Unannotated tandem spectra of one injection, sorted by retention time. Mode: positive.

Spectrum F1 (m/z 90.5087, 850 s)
mz,intensity
40.0232,3
41.0292,7
42.0360,3
43.0219,2
49.9895,4
54.9885,2
55.9831,1
56.9664,6
57.9368,100
69.9957,1
73.9289,4
74.9385,2
78.9984,1
81.9379,6
81.9610,2
83.9387,17
83.9976,2
84.9467,7
85.9404,3

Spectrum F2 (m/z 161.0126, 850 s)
mz,intensity
40.9723,12
56.9453,3
56.9706,3
57.9371,25
58.9463,8
59.9331,100
68.9842,13
71.9528,23
72.9397,4
72.9580,3
73.9300,48
75.9295,2
78.9253,8
84.9602,95
86.9936,2
98.9714,9
100.9326,3
100.9571,63
101.9503,35
114.9562,10
128.9611,23
132.9404,8

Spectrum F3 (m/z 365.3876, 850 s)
mz,intensity
84.9583,29
96.9275,7
140.9150,61
144.9122,4
170.9253,26
214.9193,100
230.8894,13
235.9031,8
269.7842,9
344.8769,6

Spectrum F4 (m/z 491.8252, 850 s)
mz,intensity
84.9615,7
140.9102,1
140.9184,11
170.9262,14
204.8848,1
214.9188,100
230.8808,4
231.9057,2
232.9263,2
259.8653,2
270.8768,2
280.9576,4
332.7902,2
344.8733,25

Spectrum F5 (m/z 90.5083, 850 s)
mz,intensity
40.0232,2
41.0297,5
42.0378,1
49.9906,2
55.9348,3
55.9846,1
56.9666,2
56.9699,4
57.9367,100
69.9930,2
72.9403,2
73.9308,1
80.9406,1
81.9370,8
83.9375,13
83.9978,2
84.9466,3
85.9369,3

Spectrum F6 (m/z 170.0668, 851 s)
mz,intensity
40.9748,2
41.0420,2
51.9423,3
52.9488,1
56.9679,6
66.0207,10
67.9368,8
68.9838,100
71.9524,3
83.9318,2
84.9619,15
86.9932,28
87.9594,2
92.9678,3
93.0575,4
96.9293,2
96.9371,9
110.0086,12
112.9223,4
129.0289,3
129.0402,7
140.9147,1

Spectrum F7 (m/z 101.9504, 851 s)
mz,intensity
41.0416,36
42.0372,25
43.0205,20
43.0256,8
43.0576,28
55.9588,100
57.9392,5
58.0671,14
60.0432,8
71.9538,72
72.9353,5
101.9490,26

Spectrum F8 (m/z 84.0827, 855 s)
mz,intensity
41.0290,4
41.0420,23
41.9157,8
42.0378,100
43.0570,13
53.0061,3
56.9655,1
57.0709,3
57.9369,32
68.0518,3
73.9306,3

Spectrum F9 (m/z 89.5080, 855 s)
mz,intensity
42.0381,2
43.0222,3
55.9373,33
61.0320,2
68.9949,4
69.9403,1
71.9322,6
72.9387,9
78.0018,2
79.9459,2
81.9388,100
82.9380,2
82.9966,3

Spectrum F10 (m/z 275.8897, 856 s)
mz,intensity
56.9413,22
72.9364,18
72.9406,52
84.9615,92
88.9525,41
97.9722,28
100.9287,29
100.9529,29
127.8883,61
128.8687,33
143.8637,26
156.8831,18
156.8919,36
160.8844,100
160.9536,64
162.8364,55
170.8725,28
172.8594,80
180.9140,29
215.9255,21
230.8913,54
230.9012,33

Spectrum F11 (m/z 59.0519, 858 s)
mz,intensity
41.0441,2
42.0123,11
43.0209,100
53.0058,4
59.0509,13

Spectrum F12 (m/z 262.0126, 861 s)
mz,intensity
72.9399,28
84.9607,100
87.9603,7
97.9687,12
98.9727,12
100.9330,15
101.9327,9
102.9474,10
112.9017,19
114.9657,9
118.9439,15
127.8873,12
128.8953,13
130.9788,23
141.9581,17
142.9612,9
156.8894,76
158.9046,16
160.9900,8
172.8645,9
176.8810,16
202.8945,72

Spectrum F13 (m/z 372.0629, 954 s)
mz,intensity
46.0658,5
46.0704,2
73.0480,42
74.0468,9
98.9840,25
133.0159,14
251.9711,10
266.9929,33
267.0160,7
268.0005,100
282.0456,10
340.0419,8
355.1152,12
356.0662,40
356.0847,23

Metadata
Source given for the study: unidentified soil organisms
MS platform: TripleTOF 5600
Material: soil
Method: positive mode, TripleTOF 5600
Dataset: Nitrogen deposition soil samples
Tags: untargeted soil metabolomics
